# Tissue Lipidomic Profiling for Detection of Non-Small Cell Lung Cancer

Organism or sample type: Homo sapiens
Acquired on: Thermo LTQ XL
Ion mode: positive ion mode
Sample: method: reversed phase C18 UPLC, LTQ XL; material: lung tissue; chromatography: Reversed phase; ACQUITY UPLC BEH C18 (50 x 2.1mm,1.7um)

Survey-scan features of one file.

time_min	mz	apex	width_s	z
5.34	722.5392	3.4e4	11	1
5.34	1226.8148	4.5e3	14	1
5.38	782.5675	4.6e4	11	-
5.38	675.6817	2.5e4	41	1
5.38	870.6068	2.3e4	11	1
5.38	1208.8048	8.0e3	14	1
5.43	118.0869	5.3e4	16	-
5.43	429.3759	3.8e4	27	1
5.43	428.3681	3.4e4	11	-
5.43	762.5250	4.2e3	14	1
5.47	686.1861	1.3e4	16	1
5.47	766.5421	8.5e3	16	1
5.47	812.5473	7.6e3	25	1
5.47	716.5255	4.6e3	22	1
5.47	864.5778	4.5e3	16	1
5.52	876.5655	2.0e4	14	1
5.52	675.5218	9.3e3	14	-
5.57	526.5231	1.9e4	11	-
5.57	745.5111	1.1e4	11	-
5.57	508.4753	7.8e3	11	-
5.57	876.5814	6.4e3	16	-
5.57	697.5289	6.4e3	11	-
5.61	840.5792	8.2e3	22	1
5.61	675.6119	5.2e3	11	-
5.61	750.5686	4.3e3	11	-
5.66	584.5648	1.0e4	11	-
5.66	812.5269	5.0e3	8	-
5.66	701.5237	4.1e3	22	-
5.70	704.5679	2.2e4	14	1
5.70	702.5963	1.1e4	14	-
5.70	771.5271	8.6e3	14	1
5.70	723.5460	7.9e3	14	-
5.70	754.5772	7.9e3	14	-
5.70	702.5388	7.7e3	14	-
5.70	754.5130	6.9e3	11	-
5.70	754.5223	6.6e3	14	-
5.70	830.6189	6.2e3	17	-
5.70	830.6083	5.8e3	22	-
5.70	771.5428	4.6e3	14	1
5.70	175.3943	4.2e3	14	-
5.75	814.5647	1.6e4	19	1
5.75	807.5946	7.2e3	17	-
5.80	850.2548	9.1e3	11	1
5.80	814.5798	9.0e3	19	1
5.80	762.5120	6.9e3	14	1
5.80	789.5678	6.0e3	17	-
5.80	850.2740	5.2e3	11	1
5.80	701.5096	5.0e3	17	-
5.80	706.5508	4.1e3	28	-
5.84	856.5927	3.4e4	19	1
5.84	764.5515	2.0e4	14	1
5.84	840.5950	1.1e4	17	1
5.84	1444.8283	8.6e3	17	1
5.84	840.6127	5.9e3	14	1
5.84	748.5536	4.9e3	22	1
5.89	445.3721	3.0e4	17	1
5.89	719.5778	1.3e4	8	-
5.89	856.6071	1.2e4	22	1
5.89	328.2876	1.0e4	63	1
5.89	780.5407	8.7e3	33	1
5.89	780.5292	6.3e3	17	-
5.89	781.5984	4.6e3	22	-
5.93	774.5738	5.2e4	11	1
5.93	742.5451	2.4e4	11	1
5.93	773.5398	5.4e3	16	-
5.98	416.3700	5.3e4	8	-
5.98	731.5195	1.1e4	14	-
5.98	755.5280	5.6e3	36	-
5.98	752.5272	4.7e3	8	-
5.98	182.6395	4.6e3	16	-
6.03	540.5049	5.7e4	11	1
6.03	584.5683	5.4e4	8	1
6.03	692.5308	2.1e4	14	-
6.03	731.5746	1.3e4	22	-
6.03	730.6065	9.1e3	11	-
6.03	730.4878	7.9e3	16	1
6.03	730.4609	5.8e3	11	-
6.03	516.3720	5.6e3	11	-
6.03	730.4792	5.2e3	11	-
6.03	729.5461	4.4e3	49	-
6.07	788.5331	4.9e4	16	1
6.07	805.5843	9.7e3	11	-
6.07	757.4756	8.8e3	11	-
6.07	731.4139	8.1e3	11	-
6.07	756.6561	6.8e3	11	-
6.07	807.6897	6.6e3	8	-
6.07	730.6934	6.4e3	16	-
6.07	807.7494	6.3e3	8	-
6.07	339.2931	5.0e3	22	-
6.07	730.6377	5.0e3	19	-
6.07	730.4658	4.5e3	16	-
6.07	756.7161	4.3e3	16	-
6.07	191.7910	4.0e3	11	-
6.12	807.5446	2.6e4	11	-
6.12	807.6119	2.1e4	19	1
6.12	807.6222	2.0e4	13	1
6.12	792.5604	1.5e4	16	-
6.12	712.4998	1.5e4	11	1
6.12	1153.7239	1.3e4	13	1
6.12	251.1459	1.1e4	24	-
